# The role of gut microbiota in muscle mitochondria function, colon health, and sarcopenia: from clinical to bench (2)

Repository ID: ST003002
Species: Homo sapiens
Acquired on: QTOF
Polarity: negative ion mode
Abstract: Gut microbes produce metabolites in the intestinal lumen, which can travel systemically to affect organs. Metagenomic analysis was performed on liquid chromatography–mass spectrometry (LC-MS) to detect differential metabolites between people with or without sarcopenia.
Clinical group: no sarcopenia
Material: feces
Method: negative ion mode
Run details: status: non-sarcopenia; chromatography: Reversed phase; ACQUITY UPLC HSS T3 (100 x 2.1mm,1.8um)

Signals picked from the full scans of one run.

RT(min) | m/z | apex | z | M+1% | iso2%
6.13 | 407.279 | 2.5e3 | 1 | 30 | -
6.17 | 161.036 | 2.3e3 | - | - | -
6.21 | 471.240 | 2.2e3 | 1 | 30 | -
6.32 | 469.225 | 2.0e3 | - | - | -
6.36 | 415.215 | 1.3e3 | 1 | 24 | -
6.42 | 487.235 | 1.5e3 | 1 | 29 | -
6.43 | 541.293 | 1.5e3 | 1 | 29 | 17
6.43 | 587.286 | 2.7e3 | 1 | 32 | -
6.44 | 217.003 | 3.8e3 | - | - | -
6.46 | 380.189 | 1.6e3 | 1 | 24 | -
6.50 | 329.232 | 1.6e3 | 1 | 23 | -
6.53 | 143.108 | 2.0e3 | - | - | -
6.53 | 982.987 | 1.8e3 | - | - | -
6.57 | 299.165 | 2.6e3 | 1 | 16 | -
6.57 | 362.160 | 1.8e3 | 1 | 20 | -
6.63 | 510.251 | 1.6e3 | 1 | 22 | -
6.63 | 254.622 | 1.4e3 | - | - | -
6.67 | 225.926 | 2.1e3 | - | - | -
6.68 | 473.302 | 2.1e3 | 1 | 33 | 33
6.68 | 497.347 | 3.7e3 | 1 | 32 | -
6.68 | 553.336 | 2.3e3 | 1 | 34 | -
6.68 | 255.159 | 1.8e3 | - | - | -
6.68 | 239.059 | 1.7e3 | - | - | -
6.68 | 223.028 | 1.5e3 | 1 | 25 | -
6.69 | 541.294 | 3.4e3 | 1 | 30 | -
6.69 | 407.279 | 2.2e3 | 1 | 30 | -
6.74 | 201.149 | 7.3e3 | 1 | 11 | -
6.75 | 209.949 | 6.5e3 | - | - | -
6.75 | 199.133 | 2.4e3 | - | - | -
6.76 | 375.184 | 1.5e3 | 1 | 24 | -
6.83 | 259.191 | 2.2e3 | 1 | 17 | -
6.85 | 469.225 | 2.1e3 | 1 | 28 | -
6.88 | 407.279 | 3.8e3 | 1 | 26 | -
6.88 | 520.326 | 2.1e3 | 1 | 31 | -
6.88 | 427.261 | 2.0e3 | 1 | 26 | 34
6.88 | 443.255 | 1.5e3 | - | - | -
6.89 | 391.285 | 1.6e4 | 1 | 19 | 4
6.90 | 369.173 | 1.5e3 | - | - | -
6.91 | 335.186 | 2.2e3 | 1 | 20 | -
6.94 | 146.966 | 1.6e3 | - | - | -
6.97 | 465.321 | 1.4e3 | 1 | 42 | -
6.97 | 389.269 | 3.1e3 | 1 | 26 | -
6.99 | 175.051 | 1.8e3 | - | - | -
7.02 | 283.061 | 2.8e3 | 1 | 17 | -
7.02 | 257.175 | 4.2e3 | 1 | 12 | -
7.03 | 471.241 | 5.0e3 | 1 | 26 | 7
7.07 | 498.288 | 6.2e3 | 1 | 25 | 6
7.07 | 391.285 | 2.2e4 | 1 | 16 | 4
7.07 | 451.305 | 1.2e4 | 1 | 25 | 4
7.07 | 427.261 | 7.5e3 | 1 | 20 | 25
7.07 | 783.575 | 2.8e3 | 1 | 45 | -
7.17 | 591.318 | 3.8e4 | 1 | 24 | 4
7.17 | 654.312 | 1.5e4 | 1 | 28 | 7
7.17 | 627.293 | 7.4e3 | 1 | 30 | 26
7.17 | 589.301 | 6.1e3 | 1 | 29 | -
7.17 | 153.868 | 1.7e3 | - | - | -
7.17 | 613.299 | 1.7e3 | 1 | 32 | -
7.17 | 293.175 | 1.7e3 | 1 | 24 | -
7.19 | 556.330 | 5.7e3 | 1 | 29 | 7
7.21 | 157.123 | 2.0e3 | - | - | -
7.21 | 267.124 | 1.6e3 | - | - | -
7.22 | 391.283 | 2.1e3 | 1 | 22 | -
7.22 | 389.269 | 3.0e4 | 1 | 17 | -
7.27 | 427.215 | 5.2e3 | 1 | 23 | -
7.29 | 215.165 | 9.1e3 | 1 | 10 | -
7.33 | 556.330 | 8.5e3 | 1 | 26 | 7
7.33 | 219.978 | 2.6e3 | - | - | -
7.34 | 243.899 | 5.1e3 | - | - | -
7.35 | 209.949 | 6.8e3 | - | - | -
7.37 | 245.895 | 1.7e3 | - | - | -
7.37 | 213.149 | 1.6e3 | - | - | -
7.45 | 454.280 | 4.8e3 | 1 | 20 | -
7.46 | 391.285 | 1.1e5 | 1 | 17 | 2
7.46 | 427.261 | 2.8e4 | 1 | 17 | 24
7.46 | 783.576 | 2.0e4 | 1 | 41 | 8
7.46 | 476.262 | 2.7e3 | 1 | 27 | -
7.46 | 449.242 | 1.6e3 | 1 | 33 | 42
7.49 | 471.241 | 4.8e3 | 1 | 20 | 8
7.51 | 389.269 | 6.2e3 | 1 | 22 | -
7.51 | 449.289 | 2.4e3 | 1 | 34 | -
7.52 | 287.222 | 2.6e3 | 1 | 19 | -
7.54 | 552.125 | 1.9e3 | 1 | 25 | 100
7.55 | 391.285 | 1.2e5 | 1 | 17 | 2
7.55 | 427.262 | 3.9e4 | 1 | 18 | 23
7.55 | 783.576 | 2.7e4 | 1 | 39 | 8
7.55 | 476.262 | 2.6e3 | - | - | -
7.55 | 454.279 | 1.8e3 | 1 | 25 | -
7.57 | 61.989 | 1.1e4 | - | - | -
7.57 | 437.240 | 9.8e3 | 1 | 21 | -
7.57 | 410.220 | 2.5e3 | 1 | 17 | 36
7.58 | 374.243 | 2.3e3 | 1 | 22 | -
7.59 | 436.336 | 1.5e3 | - | - | -
7.60 | 435.332 | 1.9e3 | - | - | -
7.62 | 265.181 | 5.1e3 | 1 | 14 | -
7.62 | 301.157 | 1.7e3 | - | - | -
7.64 | 424.246 | 5.9e3 | - | - | -
7.65 | 389.269 | 1.0e5 | 1 | 16 | -
7.65 | 779.545 | 3.5e4 | 1 | 38 | 9
7.65 | 425.246 | 6.8e3 | 1 | 23 | 26
7.65 | 474.246 | 2.5e3 | 1 | 27 | -
